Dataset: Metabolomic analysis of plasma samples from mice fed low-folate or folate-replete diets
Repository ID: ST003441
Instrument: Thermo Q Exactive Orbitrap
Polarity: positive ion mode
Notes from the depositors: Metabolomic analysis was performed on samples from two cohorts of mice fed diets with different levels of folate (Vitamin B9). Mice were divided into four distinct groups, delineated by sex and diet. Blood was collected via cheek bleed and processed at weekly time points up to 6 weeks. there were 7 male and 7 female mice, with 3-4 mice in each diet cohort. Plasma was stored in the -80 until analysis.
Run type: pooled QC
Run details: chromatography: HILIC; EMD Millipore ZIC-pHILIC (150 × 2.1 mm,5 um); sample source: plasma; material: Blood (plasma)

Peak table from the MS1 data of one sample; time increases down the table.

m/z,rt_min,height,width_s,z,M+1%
221.121,4.59,6.6e5,31,-,-
176.098,4.59,2.8e5,25,-,-
203.092,4.59,1.3e5,29,-,-
92.045,4.59,1.0e5,13,-,-
130.055,4.59,9.4e4,12,-,-
336.193,4.59,9.3e4,48,-,-
97.040,4.59,8.6e4,87,-,-
210.134,4.61,2.5e5,18,-,-
160.133,4.61,1.5e5,10,-,-
249.185,4.61,1.3e5,30,-,-
114.062,4.63,3.2e5,14,-,-
158.081,4.63,3.2e5,48,-,-
143.082,4.63,1.4e5,54,-,-
84.508,4.63,9.5e4,8,-,-
84.396,4.63,9.3e4,12,-,-
305.124,4.63,8.5e4,14,-,-
621.815,4.63,8.3e4,10,-,-
193.095,4.63,7.9e4,26,-,-
198.074,4.65,6.6e5,19,1,9
131.034,4.65,4.4e5,25,-,-
114.070,4.65,2.8e5,7,-,-
186.076,4.65,1.7e5,20,-,-
139.067,4.65,1.6e5,16,-,-
393.290,4.65,1.0e5,64,-,-
140.143,4.65,9.0e4,52,-,-
172.060,4.65,8.8e4,23,-,-
176.100,4.67,4.9e5,25,-,-
220.056,4.67,3.0e5,16,-,-
296.149,4.67,1.7e5,12,-,-
176.155,4.67,1.7e5,25,-,-
176.032,4.67,1.6e5,12,-,-
208.108,4.67,1.4e5,117,-,-
289.047,4.67,1.3e5,18,-,-
254.069,4.67,1.1e5,22,-,-
85.048,4.67,9.4e4,24,-,-
186.185,4.67,9.4e4,18,-,-
89.090,4.67,8.8e4,13,-,-
251.047,4.67,8.8e4,12,-,-
216.196,4.67,7.9e4,17,-,-
325.154,4.69,8.3e5,17,1,10
230.144,4.69,3.7e5,7,-,-
177.089,4.69,2.8e5,22,-,-
85.028,4.69,2.6e5,16,-,-
217.015,4.69,1.6e5,17,-,-
238.119,4.69,1.3e5,30,-,-
81.045,4.69,1.1e5,107,-,-
220.033,4.69,9.1e4,13,-,-
280.162,4.69,9.0e4,16,-,-
167.070,4.69,8.8e4,26,-,-
151.112,4.69,8.6e4,11,-,-
227.125,4.71,6.0e5,11,-,-
136.048,4.71,3.1e5,14,-,-
86.071,4.71,1.9e5,16,-,-
233.163,4.71,1.5e5,10,-,-
292.066,4.71,1.1e5,11,-,-
289.150,4.71,1.1e5,10,-,-
85.076,4.73,7.6e5,5,-,-
115.063,4.73,6.2e5,16,-,-
328.172,4.73,4.1e5,16,-,-
167.076,4.73,1.2e5,19,-,-
160.069,4.73,1.1e5,28,-,-
86.951,4.73,9.6e4,27,-,-
206.140,4.73,8.5e4,50,-,-
107.070,4.73,8.4e4,11,-,-
100.039,4.73,7.8e4,24,-,-
339.141,4.75,7.3e5,13,-,-
242.100,4.75,5.9e5,29,1,14
202.107,4.75,5.1e5,31,-,-
118.082,4.75,3.4e5,14,-,-
116.079,4.75,1.8e5,14,-,-
91.971,4.75,1.2e5,19,-,-
240.134,4.75,8.7e4,8,-,-
89.060,4.77,1.0e6,29,-,-
117.091,4.77,7.1e5,14,-,-
342.159,4.77,4.3e5,11,-,-
215.139,4.77,3.9e5,39,-,-
137.046,4.77,1.9e5,26,-,-
114.035,4.77,1.6e5,14,-,-
184.097,4.79,2.7e5,35,-,-
114.071,4.79,2.2e5,14,-,-
130.065,4.79,1.1e5,16,-,-
229.199,4.79,8.2e4,48,-,-
184.206,4.81,2.2e5,31,-,-
193.083,4.81,2.2e5,14,-,-
74.096,4.81,1.9e5,293,-,-
92.045,4.81,1.2e5,25,-,-
84.508,4.81,1.0e5,7,-,-
273.144,4.81,9.7e4,41,-,-
138.103,4.81,9.3e4,20,-,-
331.002,4.81,8.9e4,90,-,-
168.113,4.81,8.9e4,47,-,-
112.051,4.83,9.1e5,18,-,-
116.071,4.83,6.0e5,26,-,-
313.176,4.83,3.3e5,201,-,-
208.072,4.83,2.1e5,17,-,-
134.118,4.83,1.8e5,11,-,-
182.094,4.83,1.8e5,11,-,-
451.157,4.83,1.8e5,11,-,-
116.034,4.83,1.7e5,17,-,-
212.081,4.83,1.5e5,12,-,-
176.071,4.83,1.5e5,10,-,-
88.039,4.83,1.1e5,29,-,-
421.322,4.83,1.1e5,11,-,-
74.068,4.83,8.3e4,18,-,-
103.955,4.85,4.1e5,143,-,-
248.064,4.85,2.4e5,17,-,-
87.399,4.85,1.5e5,29,-,-
212.087,4.87,3.4e5,6,-,-
136.076,4.87,9.7e4,21,-,-
188.092,4.87,9.0e4,7,-,-
195.123,4.87,8.9e4,14,-,-
127.050,4.87,8.5e4,12,-,-
144.138,4.89,5.3e5,19,-,-
152.047,4.89,4.9e5,25,-,-
171.063,4.89,1.8e5,13,-,-
437.169,4.89,1.5e5,16,-,-
134.027,4.89,1.5e5,19,-,-
83.049,4.89,1.1e5,17,-,-
241.154,4.91,4.6e5,45,-,-
120.076,4.91,3.2e5,6,-,-
113.060,4.91,2.7e5,12,-,-
163.042,4.91,2.5e5,19,-,-
184.058,4.91,2.1e5,17,-,-
154.044,4.91,2.0e5,24,-,-
84.508,4.91,1.2e5,8,-,-
289.212,4.91,9.9e4,15,-,-
842.402,4.91,9.5e4,14,-,-
186.160,4.91,9.2e4,70,-,-
206.102,4.91,9.1e4,11,-,-
90.065,4.91,8.9e4,19,-,-
86.060,4.93,6.3e5,12,-,-
149.081,4.93,4.7e5,17,-,-
298.114,4.93,3.6e5,20,-,-
119.072,4.93,1.6e5,13,-,-
237.087,4.93,1.4e5,18,-,-
168.150,4.93,1.3e5,52,-,-
245.095,4.93,1.2e5,23,-,-
227.139,4.93,9.3e4,18,-,-
146.118,4.94,7.2e5,19,-,-
93.070,4.94,2.4e5,7,-,-
166.107,4.94,2.3e5,15,-,-
176.120,4.94,2.0e5,18,-,-
384.221,4.94,1.9e5,192,-,-
416.028,4.94,1.1e5,69,-,-
137.096,4.94,7.8e4,8,-,-
166.079,4.96,5.7e5,8,-,-
103.955,4.96,4.3e5,36,-,-
120.046,4.96,3.0e5,11,-,-
129.066,4.96,2.4e5,26,-,-
338.144,4.96,2.2e5,32,-,-
200.128,4.96,1.5e5,15,-,-
84.396,4.96,1.2e5,17,-,-
148.076,4.96,1.2e5,8,-,-
434.038,4.96,1.1e5,35,-,-
97.076,4.96,1.1e5,6,-,-
297.159,4.96,1.1e5,19,-,-
115.075,4.96,8.1e4,27,-,-
181.053,4.98,6.1e5,20,-,-
120.076,4.98,5.8e5,6,-,-
886.116,4.98,3.3e5,19,1,60
166.029,4.98,2.8e5,19,-,-
833.587,4.98,2.2e5,24,-,-
113.035,4.98,1.7e5,19,-,-
781.254,4.98,1.7e5,30,-,-
188.068,4.98,1.4e5,17,-,-
110.078,4.98,1.4e5,12,-,-
176.051,4.98,1.3e5,21,-,-
366.210,4.98,1.2e5,29,-,-
421.200,4.98,1.2e5,24,-,-
549.300,4.98,1.1e5,14,-,-
144.985,4.98,9.7e4,12,-,-
421.137,4.98,9.7e4,14,-,-
244.133,4.98,9.4e4,12,-,-
254.091,4.98,8.8e4,8,-,-
401.247,4.98,8.4e4,29,-,-
138.055,5.00,6.7e5,18,-,-
166.092,5.00,3.4e5,21,-,-
129.099,5.00,2.7e5,8,-,-
244.064,5.00,1.8e5,22,-,-
250.988,5.00,1.8e5,36,-,-
170.081,5.00,1.3e5,93,-,-
380.173,5.00,1.3e5,26,-,-
166.062,5.00,1.3e5,18,-,-
120.089,5.00,1.2e5,17,-,-
194.085,5.02,6.9e5,130,-,-
168.069,5.02,6.1e5,196,-,-
207.113,5.02,3.1e5,19,-,-
176.105,5.02,3.0e5,12,-,-
91.054,5.02,2.9e5,20,-,-
178.118,5.02,2.3e5,13,-,-
836.745,5.02,1.5e5,30,-,-
246.134,5.02,1.3e5,42,-,-
190.098,5.02,1.3e5,125,-,-
884.444,5.02,1.2e5,11,-,-
127.087,5.02,1.2e5,20,-,-
87.511,5.02,1.2e5,30,-,-
92.082,5.02,9.6e4,38,-,-
123.117,5.02,7.9e4,8,-,-
118.086,5.04,9.3e5,82,-,-
140.079,5.04,6.0e5,18,-,-
190.086,5.04,5.7e5,15,-,-
98.071,5.04,5.5e5,8,-,-
210.050,5.04,5.1e5,26,-,-
107.049,5.04,2.9e5,21,-,-
93.070,5.04,2.9e5,12,-,-
77.038,5.04,2.4e5,13,-,-
199.116,5.04,2.3e5,21,-,-
119.072,5.04,2.0e5,19,-,-
91.971,5.04,1.9e5,37,-,-
174.107,5.04,1.6e5,17,-,-
84.508,5.04,1.6e5,11,-,-
219.195,5.04,1.4e5,19,-,-
228.123,5.04,1.4e5,15,-,-
301.139,5.04,1.2e5,17,-,-
203.184,5.04,1.2e5,26,-,-
192.131,5.04,9.2e4,138,-,-
735.572,5.04,9.1e4,39,-,-
158.090,5.06,6.5e5,19,-,-
886.451,5.06,5.5e5,11,-,-
213.094,5.06,4.0e5,43,-,-
414.141,5.06,3.8e5,19,-,-
144.081,5.06,3.5e5,17,-,-
165.076,5.06,3.3e5,25,-,-
167.084,5.06,2.9e5,18,-,-
621.313,5.06,2.7e5,6,-,-
370.354,5.06,1.3e5,27,-,-
247.092,5.06,1.3e5,15,-,-
800.614,5.06,1.2e5,22,-,-
837.614,5.06,1.1e5,56,-,-
90.066,5.06,1.0e5,14,-,-
203.102,5.06,1.0e5,26,-,-
87.175,5.06,1.0e5,30,-,-
180.102,5.06,1.0e5,36,-,-
107.070,5.06,9.2e4,20,-,-
89.618,5.06,8.6e4,15,-,-
257.165,5.06,8.6e4,28,-,-
882.773,5.08,6.1e5,17,3,150
836.076,5.08,5.0e5,31,-,-
886.785,5.08,4.0e5,12,-,-
120.047,5.08,3.4e5,4,-,-
114.073,5.08,2.8e5,15,-,-
548.297,5.08,2.6e5,22,-,-
87.399,5.08,2.4e5,20,-,-
92.046,5.08,1.9e5,20,-,-
193.095,5.08,1.9e5,26,-,-
98.077,5.08,1.5e5,18,-,-
804.550,5.08,1.5e5,42,-,-
201.087,5.08,9.9e4,37,-,-
79.054,5.08,9.6e4,19,-,-
84.620,5.08,9.5e4,43,-,-
126.091,5.08,9.3e4,31,-,-
212.897,5.08,9.2e4,21,-,-
121.065,5.08,8.8e4,15,-,-
92.639,5.08,8.5e4,54,-,-
120.084,5.10,5.2e5,18,-,-
883.777,5.10,4.2e5,18,3,83
121.078,5.10,2.6e5,18,-,-
220.077,5.10,2.2e5,24,-,-
217.140,5.10,1.8e5,20,-,-
152.108,5.10,1.6e5,19,-,-
933.459,5.10,1.5e5,19,-,-
701.558,5.10,1.5e5,39,-,-
127.089,5.10,1.3e5,9,-,-
86.951,5.10,1.3e5,21,-,-
422.184,5.10,1.3e5,17,-,-
226.107,5.10,9.1e4,26,-,-
328.139,5.12,3.4e5,25,-,-
840.732,5.12,2.4e5,15,-,-
126.074,5.12,2.2e5,33,-,-
151.061,5.12,1.7e5,18,-,-
104.058,5.12,1.5e5,14,-,-
285.156,5.12,1.5e5,42,-,-
84.396,5.12,1.5e5,13,-,-
84.508,5.12,1.3e5,21,-,-
338.166,5.12,1.2e5,20,-,-
396.168,5.12,1.1e5,22,-,-
336.180,5.12,1.1e5,20,-,-
763.593,5.12,9.6e4,31,-,-
128.097,5.12,9.0e4,8,-,-
208.155,5.12,8.5e4,11,-,-
834.760,5.14,5.8e5,32,-,-
85.076,5.14,5.5e5,5,-,-
212.013,5.14,2.5e5,21,-,-
404.218,5.14,1.8e5,26,-,-
151.097,5.14,1.7e5,21,-,-
150.063,5.14,1.5e5,25,-,-
192.102,5.14,1.1e5,36,-,-
115.050,5.14,1.1e5,26,-,-
151.112,5.14,1.0e5,24,-,-
195.088,5.14,9.3e4,24,-,-
371.315,5.14,8.7e4,30,-,-
92.602,5.14,7.8e4,31,-,-
558.323,5.16,1.3e5,24,-,-
87.044,5.16,1.3e5,19,-,-
182.102,5.16,1.3e5,27,-,-
193.159,5.16,8.7e4,23,-,-
89.060,5.18,1.0e6,32,1,9
117.091,5.18,7.5e5,70,-,-
90.055,5.18,2.0e5,31,-,-
124.076,5.18,1.3e5,38,-,-
621.815,5.18,1.1e5,5,-,-
933.959,5.18,1.1e5,18,-,-
187.108,5.18,9.4e4,32,-,-
151.087,5.18,8.5e4,23,-,-
212.082,5.20,2.5e5,17,-,-
169.084,5.20,2.5e5,18,-,-
269.074,5.20,2.2e5,15,-,-
102.091,5.20,1.8e5,21,-,-
275.164,5.20,1.4e5,33,-,-
394.189,5.20,1.2e5,28,-,-
251.000,5.20,1.1e5,24,-,-
861.427,5.20,1.1e5,16,-,-
166.031,5.20,9.8e4,10,-,-
89.618,5.20,9.0e4,13,-,-
115.095,5.20,8.8e4,31,-,-
175.148,5.20,8.6e4,13,-,-
283.140,5.20,8.5e4,22,-,-
325.176,5.20,8.1e4,14,-,-
284.124,5.20,7.9e4,18,-,-
167.107,5.20,7.8e4,18,-,-
120.047,5.22,1.2e5,10,-,-
173.137,5.22,9.0e4,20,-,-
121.028,5.22,7.8e4,37,-,-
212.016,5.24,1.9e5,23,-,-
258.081,5.24,1.7e5,14,-,-
277.199,5.24,1.2e5,25,-,-
173.117,5.24,9.6e4,25,-,-
137.096,5.24,8.4e4,30,-,-
254.140,5.26,2.6e5,13,-,-
312.128,5.26,2.4e5,16,-,-
621.564,5.26,2.2e5,17,-,-
87.399,5.26,1.8e5,16,-,-
358.114,5.26,1.1e5,10,-,-
212.079,5.26,1.1e5,12,-,-
210.124,5.26,1.0e5,26,-,-
236.118,5.26,9.8e4,11,-,-
156.066,5.26,9.7e4,24,-,-
167.034,5.26,8.0e4,44,-,-
141.066,5.28,7.7e5,25,-,-
160.097,5.28,5.1e5,25,-,-
189.073,5.28,4.5e5,15,-,-
237.114,5.28,4.5e5,11,-,-
836.411,5.28,3.2e5,17,-,-
139.098,5.28,1.8e5,13,-,-
861.761,5.28,1.1e5,12,-,-
814.685,5.28,9.6e4,18,-,-
311.132,5.28,8.3e4,12,-,-
127.056,5.28,8.3e4,8,-,-
86.951,5.30,8.4e4,13,-,-
423.183,5.32,2.0e5,45,-,-
182.079,5.32,1.9e5,18,-,-
213.196,5.32,1.8e5,19,-,-
621.062,5.32,1.6e5,22,-,-
840.398,5.32,1.6e5,20,-,-
829.753,5.32,1.5e5,30,-,-
841.067,5.32,1.5e5,23,-,-
215.070,5.32,1.0e5,8,-,-
259.096,5.32,9.7e4,7,-,-
188.092,5.32,9.2e4,13,-,-
835.074,5.34,9.8e5,32,-,-
193.088,5.34,4.4e5,10,-,-
314.088,5.34,3.8e5,11,-,-
212.178,5.34,1.9e5,14,-,-
842.402,5.34,1.9e5,14,3,161
140.082,5.34,1.7e5,25,-,-
302.171,5.34,1.3e5,37,-,-
209.118,5.34,1.1e5,10,-,-
413.124,5.34,8.1e4,7,-,-
835.744,5.36,7.3e5,32,-,-
455.188,5.36,6.2e5,17,-,-
114.055,5.36,6.0e5,17,-,-
210.115,5.36,4.5e5,10,-,-
92.008,5.36,2.5e5,46,-,-
313.091,5.36,2.3e5,11,-,-
137.046,5.36,1.8e5,13,-,-
92.046,5.36,1.7e5,18,-,-
250.080,5.36,1.7e5,12,-,-
621.814,5.36,1.5e5,8,-,-
286.140,5.36,1.4e5,26,-,-
157.067,5.36,1.4e5,8,-,-
128.954,5.36,1.3e5,13,-,-
350.121,5.36,1.2e5,17,-,-
861.092,5.36,1.1e5,12,-,-
192.888,5.36,9.4e4,30,-,-
192.091,5.36,8.5e4,8,-,-
573.314,5.38,3.6e5,37,1,31
132.066,5.38,3.3e5,20,-,-
175.123,5.38,1.7e5,16,-,-
904.589,5.38,1.1e5,12,-,-
213.160,5.38,1.0e5,33,-,-
277.116,5.38,9.1e4,17,-,-
92.639,5.38,8.9e4,10,-,-
73.076,5.38,8.7e4,37,-,-
336.193,5.38,8.3e4,46,-,-
382.876,5.38,8.2e4,10,-,-
85.076,5.40,1.0e6,6,-,-
228.098,5.40,5.9e5,14,1,11
212.107,5.40,3.4e5,7,-,-
103.087,5.40,3.3e5,12,-,-
144.066,5.40,2.9e5,21,-,-
